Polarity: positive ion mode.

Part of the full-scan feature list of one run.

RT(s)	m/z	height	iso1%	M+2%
143	682.042	7.9e3	121	-
143	435.485	7.3e3	-	-
143	559.592	6.6e3	92	-
143	380.215	5.5e3	-	-
143	490.273	2.6e4	81	-
143	546.938	2.2e4	87	-
143	410.456	1.7e4	-	-
143	396.716	1.5e4	-	-
143	401.723	1.2e4	-	-
143	457.249	8.6e3	87	-
143	541.612	7.6e3	90	-
143	690.276	7.4e3	-	-
143	424.901	6.4e3	60	-
143	685.363	5.6e3	70	-
143	819.899	5.3e3	95	-
144	245.093	1.1e4	-	-
144	310.199	8.6e3	49	-
144	692.040	8.2e3	111	-
144	435.233	8.0e3	-	-
144	304.494	7.3e3	-	-
144	364.612	5.7e3	-	-
144	561.283	5.6e3	70	-
144	561.543	5.4e3	-	-
144	573.303	1.3e4	72	-
144	873.509	8.3e3	38	-
144	459.240	7.7e3	57	-
144	456.240	7.5e3	-	-
144	593.553	6.3e3	45	-
144	593.302	5.7e3	89	-
144	618.815	9.7e3	44	-
144	276.181	8.7e3	-	-
144	618.560	7.6e3	94	-
144	472.920	7.4e3	-	-
145	488.729	2.6e4	43	-
145	329.693	7.7e3	47	-
145	346.875	7.5e3	-	-
145	332.177	7.1e3	-	-
145	442.561	3.5e4	80	-
145	655.850	3.3e4	69	-
145	596.320	2.2e4	69	-
145	450.220	1.7e4	72	-
145	431.569	7.9e3	81	-
145	524.792	7.5e3	-	-
145	337.918	6.5e3	-	-
145	674.823	6.3e3	-	-
145	362.191	1.9e4	-	-
145	368.226	9.9e3	-	-
145	442.746	6.7e3	-	-
145	455.211	5.8e3	72	-
145	273.657	5.7e3	-	-
146	630.822	9.9e3	81	-
146	429.471	9.3e3	49	-
146	476.719	8.8e3	68	-
146	470.782	8.5e3	64	-
146	429.718	8.5e3	-	-
146	505.614	6.6e3	48	-
146	663.344	5.8e3	-	-
146	601.319	5.4e3	-	-
146	549.753	2.4e4	58	-
146	475.915	2.2e4	75	-
146	366.837	2.1e4	-	-
146	572.288	1.6e4	74	-
146	379.486	1.2e4	52	-
146	540.792	8.6e3	-	-
146	360.867	6.4e3	63	-
146	464.566	6.2e3	79	-
146	533.861	2.4e4	-	-
146	534.069	1.7e4	-	-
146	283.175	1.7e4	-	-
146	666.833	1.5e4	112	-
146	667.582	9.7e3	-	-
146	441.748	6.5e3	-	-
146	676.327	5.7e3	-	-
146	218.151	5.4e3	-	-
147	498.018	2.4e4	66	-
147	155.154	1.9e4	-	-
147	663.686	1.4e4	100	-
147	686.313	1.1e4	-	-
147	703.357	1.1e4	-	-
147	371.161	7.8e3	-	-
147	498.768	7.0e3	-	-
147	592.308	6.8e3	-	-
147	441.497	6.6e3	-	-
147	592.652	5.7e3	-	-
147	498.271	2.5e4	-	-
147	372.462	1.5e4	44	-
147	372.708	1.4e4	-	-
147	496.275	1.3e4	93	-
147	664.349	8.8e3	-	-
147	273.951	5.8e3	-	-
147	385.643	5.7e3	-	-
147	361.678	1.5e4	-	-
147	359.226	1.2e4	-	-
147	372.714	1.1e4	39	-
147	403.888	9.2e3	-	-
147	517.293	7.7e3	-	-
147	316.209	6.6e3	-	-
148	449.263	7.8e3	46	-
148	548.952	7.7e3	93	-
148	651.807	2.2e4	60	-
148	346.233	1.7e4	-	-
148	447.524	1.2e4	79	-
148	435.547	7.6e3	-	-
148	328.222	6.6e3	-	-
148	398.236	6.5e3	41	-
148	336.704	6.0e3	-	-
148	506.519	2.2e4	-	-
148	506.267	1.9e4	62	-
148	435.206	1.4e4	-	-
148	470.719	1.2e4	-	-
148	471.866	8.4e3	-	-
148	674.684	7.0e3	100	-
148	451.265	6.9e3	-	-
148	309.173	6.9e3	-	-
148	227.174	6.6e3	-	-
148	405.213	6.3e3	-	-
148	319.134	5.6e3	-	-
149	691.368	3.0e4	67	-
149	353.655	1.6e4	33	-
149	473.897	1.4e4	96	-
149	491.756	1.3e4	59	-
149	469.774	1.1e4	62	-
149	488.286	1.1e4	-	-
149	596.317	1.0e4	64	-
149	706.294	8.5e3	72	-
149	443.689	8.2e3	-	-
149	425.737	8.0e3	-	-
149	647.341	7.9e3	-	-
149	405.421	7.2e3	-	-
149	355.924	6.8e3	-	-
149	484.179	6.2e3	47	-
149	363.146	6.1e3	-	-
149	710.342	6.0e3	68	-
149	355.675	5.9e3	-	-
149	646.336	5.8e3	-	-
149	455.236	5.4e3	49	-
149	326.799	5.3e3	48	-
149	687.822	3.0e4	45	-
149	430.888	2.4e4	70	-
149	353.903	1.1e4	-	-
149	156.041	8.7e3	-	-
149	465.879	7.4e3	106	-
149	301.120	7.2e3	-	-
149	483.853	7.2e3	-	-
149	304.160	5.6e3	-	-
149	490.210	5.5e3	78	-
149	534.742	3.0e4	54	-
149	424.896	1.1e4	108	-
149	333.879	8.1e3	72	-
149	715.832	6.2e3	101	-
149	534.060	5.8e3	-	-
149	500.308	5.6e3	-	-
149	317.213	5.4e3	-	-
149	477.562	1.7e4	82	-
149	712.224	1.4e4	-	-
149	522.286	1.3e4	-	-
149	712.082	1.1e4	-	-
149	830.764	9.3e3	-	-
150	520.245	2.3e4	87	-
150	128.019	1.4e4	-	-
150	174.022	1.3e4	-	-
150	779.858	9.7e3	80	-
150	771.871	7.4e3	84	-
150	388.151	6.3e3	47	-
150	382.160	5.3e3	-	-
150	454.248	2.1e4	-	-
150	760.876	1.9e4	75	-
150	648.783	6.6e3	60	-
150	343.213	8.6e3	42	-
150	438.914	8.1e3	-	-
151	391.722	1.0e4	-	-
151	393.723	5.5e3	-	-
151	316.052	2.7e4	-	-
151	198.939	1.9e4	-	-
151	273.954	9.4e3	-	-
151	364.184	1.3e4	-	-
151	482.587	6.7e3	72	-
152	535.878	2.9e4	78	-
152	402.412	1.9e4	-	-
152	617.322	1.8e4	31	-
152	393.428	1.5e4	-	-
152	530.556	1.4e4	-	-
152	388.681	1.4e4	-	-
152	389.186	1.2e4	-	-
152	417.245	1.2e4	-	-
152	512.252	1.1e4	-	-
152	803.819	1.0e4	-	-
152	548.530	9.8e3	82	-
152	795.832	9.7e3	56	-
152	534.753	9.3e3	-	-
152	531.223	8.2e3	-	-
152	622.293	7.4e3	-	-
152	688.360	6.9e3	39	-
152	398.168	6.9e3	-	-
152	557.252	6.3e3	70	-
152	504.919	6.3e3	-	-
152	745.376	5.9e3	-	-
152	814.307	5.9e3	82	-
152	314.346	5.5e3	-	-
152	517.908	3.6e4	86	-
